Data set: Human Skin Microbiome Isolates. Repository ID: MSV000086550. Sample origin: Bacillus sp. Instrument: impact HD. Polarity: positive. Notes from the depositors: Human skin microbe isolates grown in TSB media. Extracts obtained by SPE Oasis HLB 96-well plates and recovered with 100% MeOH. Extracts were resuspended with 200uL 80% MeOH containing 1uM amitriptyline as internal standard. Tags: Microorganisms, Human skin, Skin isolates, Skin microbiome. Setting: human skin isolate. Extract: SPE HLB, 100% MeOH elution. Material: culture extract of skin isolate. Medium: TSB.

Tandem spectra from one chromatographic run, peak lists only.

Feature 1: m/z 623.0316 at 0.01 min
[125.9684, 4]; [269.9251, 6]; [287.9363, 5]; [289.9316, 7]; [290.9161, 5]; [291.9272, 5];
[309.9396, 3]; [311.9365, 4]; [329.9484, 5]; [331.9446, 14]; [333.9397, 5]; [351.9515, 10];
[352.9366, 4]; [353.9472, 5]; [373.9556, 5]; [393.9640, 27]; [395.9601, 4]; [413.9708, 16];
[415.9662, 13]; [455.9828, 21]; [457.9792, 7]; [475.9901, 24]; [477.9851, 40]; [478.9840, 4];
[540.0038, 100]; [541.0065, 10]; [558.0148, 33]; [623.0316, 92]

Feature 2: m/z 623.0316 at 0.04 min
[125.9685, 5]; [269.9239, 5]; [274.9205, 4]; [287.9359, 5]; [289.9318, 8]; [290.9167, 5];
[291.9279, 5]; [292.9119, 4]; [311.9373, 4]; [329.9490, 5]; [331.9446, 13]; [333.9391, 4];
[349.9560, 4]; [351.9512, 11]; [352.9366, 4]; [353.9471, 6]; [373.9557, 5]; [391.9666, 3];
[393.9637, 25]; [395.9594, 5]; [413.9709, 17]; [415.9662, 14]; [455.9823, 22]; [457.9785, 6];
[475.9897, 25]; [477.9850, 39]; [478.9859, 4]; [540.0034, 100]; [541.0057, 9]; [558.0149, 32];
[623.0313, 88]

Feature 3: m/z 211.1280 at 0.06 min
[70.0353, 66]; [72.0159, 11]; [86.0691, 42]; [97.0495, 4]; [98.0337, 35]; [104.9871, 9];
[112.0018, 12]; [114.0668, 40]; [114.9749, 4]; [121.0101, 4]; [122.9998, 24]; [125.0489, 6];
[126.0567, 5]; [127.0625, 4]; [130.9786, 8]; [135.0016, 20]; [137.0490, 5]; [138.1059, 100];
[139.1104, 6]; [140.1192, 5]; [150.9445, 8]; [152.0464, 4]; [153.0439, 18]; [154.0530, 94];
[155.0590, 14]; [155.1351, 20]; [164.9660, 6]; [166.1030, 7]; [167.0042, 4]; [167.1340, 5];
[168.0344, 4]; [183.1317, 22]; [194.0989, 7]; [197.1083, 5]; [209.1103, 5]; [211.1268, 70]

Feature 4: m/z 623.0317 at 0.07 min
[125.9688, 4]; [269.9248, 5]; [287.9357, 5]; [289.9319, 7]; [290.9161, 5]; [291.9267, 5];
[311.9372, 3]; [329.9487, 4]; [331.9448, 14]; [333.9394, 4]; [351.9512, 9]; [353.9471, 5];
[373.9573, 4]; [391.9699, 3]; [393.9637, 25]; [395.9598, 4]; [413.9710, 15]; [415.9666, 15];
[455.9826, 21]; [457.9789, 7]; [475.9901, 24]; [477.9856, 37]; [540.0037, 100]; [541.0061, 9];
[558.0149, 32]; [623.0316, 88]

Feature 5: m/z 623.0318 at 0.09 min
[125.9687, 4]; [269.9244, 6]; [274.9209, 3]; [287.9363, 4]; [289.9319, 8]; [290.9166, 5];
[291.9279, 5]; [309.9402, 3]; [311.9365, 3]; [329.9476, 5]; [331.9445, 13]; [333.9405, 5];
[351.9516, 9]; [352.9366, 4]; [353.9478, 5]; [373.9557, 4]; [391.9677, 3]; [393.9638, 25];
[395.9601, 5]; [413.9705, 17]; [415.9667, 14]; [455.9827, 21]; [457.9780, 6]; [475.9899, 24];
[477.9855, 39]; [478.9799, 4]; [540.0042, 100]; [541.0057, 9]; [558.0159, 32]; [623.0319, 84]

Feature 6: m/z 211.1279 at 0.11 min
[70.0359, 90]; [72.0167, 7]; [86.0694, 22]; [92.9943, 4]; [98.0341, 51]; [104.9873, 7];
[110.0354, 12]; [112.0039, 14]; [114.0672, 44]; [122.9995, 16]; [127.0645, 9]; [130.9800, 6];
[135.0009, 8]; [137.0495, 7]; [138.1057, 81]; [139.1107, 7]; [148.9914, 7]; [150.9465, 5];
[153.0105, 4]; [153.0448, 27]; [154.0540, 100]; [155.0558, 9]; [155.1354, 11]; [166.1008, 9];
[167.1352, 8]; [168.9250, 5]; [183.1306, 39]; [194.0986, 11]; [195.0945, 5]; [197.1098, 6];
[211.1272, 78]

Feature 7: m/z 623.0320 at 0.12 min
[125.9684, 4]; [245.9233, 3]; [267.9294, 3]; [269.9253, 5]; [274.9206, 3]; [287.9369, 5];
[289.9316, 8]; [290.9160, 5]; [291.9280, 4]; [309.9402, 4]; [311.9368, 4]; [329.9490, 4];
[331.9447, 14]; [333.9390, 4]; [349.9555, 3]; [351.9518, 10]; [352.9368, 3]; [353.9468, 5];
[373.9572, 5]; [391.9703, 4]; [393.9637, 25]; [395.9609, 5]; [413.9708, 16]; [415.9665, 14];
[455.9832, 22]; [457.9799, 7]; [475.9901, 25]; [477.9855, 38]; [478.9838, 4]; [540.0042, 100];
[541.0070, 10]; [558.0150, 34]; [623.0319, 89]

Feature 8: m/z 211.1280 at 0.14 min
[70.0357, 49]; [72.0156, 7]; [84.0488, 4]; [86.0696, 14]; [90.9203, 4]; [92.9949, 9];
[98.0337, 35]; [104.9890, 7]; [110.0338, 7]; [112.0031, 9]; [114.0676, 24]; [115.0694, 7];
[116.9875, 7]; [123.0005, 10]; [125.0514, 5]; [126.0551, 4]; [127.0632, 6]; [130.9398, 4];
[130.9789, 6]; [132.9371, 4]; [135.0013, 11]; [138.1054, 67]; [139.1093, 5]; [150.9473, 7];
[153.0445, 23]; [154.0526, 100]; [155.1350, 14]; [158.0142, 3]; [164.9619, 3]; [166.1021, 9];
[167.0028, 4]; [168.9278, 4]; [183.1313, 25]; [194.0990, 6]; [211.1280, 60]

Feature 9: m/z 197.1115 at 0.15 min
[70.0360, 49]; [70.9279, 5]; [72.0524, 17]; [72.9077, 22]; [98.0339, 34]; [98.9486, 30];
[98.9759, 5]; [100.0497, 15]; [111.9623, 7]; [112.0036, 7]; [114.9237, 5]; [116.9630, 12];
[124.0887, 51]; [124.9956, 18]; [125.0458, 5]; [126.0549, 6]; [129.9710, 7]; [130.9397, 6];
[132.9364, 48]; [134.9797, 9]; [136.9962, 6]; [141.0037, 6]; [141.1169, 11]; [142.9317, 11];
[150.9472, 48]; [153.0449, 22]; [154.0531, 100]; [155.0075, 11]; [155.0548, 10]; [155.9549, 6];
[168.9588, 10]; [169.1138, 16]; [173.9650, 11]; [180.0844, 6]; [195.0933, 7]; [197.1111, 37]

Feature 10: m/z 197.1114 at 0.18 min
[70.0361, 44]; [70.9288, 14]; [72.0517, 8]; [72.9090, 19]; [90.9210, 8]; [98.0338, 38];
[98.9487, 13]; [100.0492, 9]; [111.9592, 6]; [112.0030, 10]; [114.9226, 7]; [116.9622, 11];
[124.0884, 34]; [124.9951, 14]; [125.0459, 6]; [126.0561, 7]; [127.0605, 7]; [132.9351, 38];
[134.9742, 8]; [136.9981, 9]; [137.0476, 7]; [138.9992, 5]; [141.1168, 9]; [142.9338, 11];
[147.0009, 7]; [149.0863, 7]; [150.9471, 57]; [153.0466, 20]; [154.0527, 100]; [155.0583, 6];
[155.9547, 9]; [168.9609, 7]; [169.1136, 28]; [173.9658, 7]; [195.1007, 5]; [197.1111, 33]

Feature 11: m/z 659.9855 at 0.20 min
[104.9682, 14]; [164.9039, 14]; [169.0772, 7]; [172.9589, 13]; [186.9774, 18]; [191.0595, 100];
[192.0642, 15]; [200.0220, 6]; [214.9539, 6]; [219.0674, 34]; [230.9238, 7]; [240.9486, 9];
[246.9084, 12]; [254.9693, 28]; [262.9645, 10]; [268.9002, 11]; [268.9851, 24]; [273.0700, 7];
[304.0180, 6]; [328.9186, 7]; [332.9994, 9]; [341.0565, 6]; [350.9061, 9]; [352.0480, 6];
[355.0702, 5]; [401.0162, 6]; [427.1507, 7]

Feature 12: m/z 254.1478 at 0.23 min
[70.0359, 4]; [97.0500, 1]; [98.0342, 13]; [122.0732, 4]; [125.0479, 24]; [126.0512, 1];
[150.0710, 1]; [153.0461, 1]; [154.0529, 3]; [166.1145, 4]; [167.0987, 41]; [168.1021, 2];
[169.1134, 2]; [193.0794, 1]; [194.1116, 12]; [195.0957, 100]; [196.0987, 7]; [197.1089, 3];
[220.0916, 1]; [237.1200, 1]; [254.1474, 8]
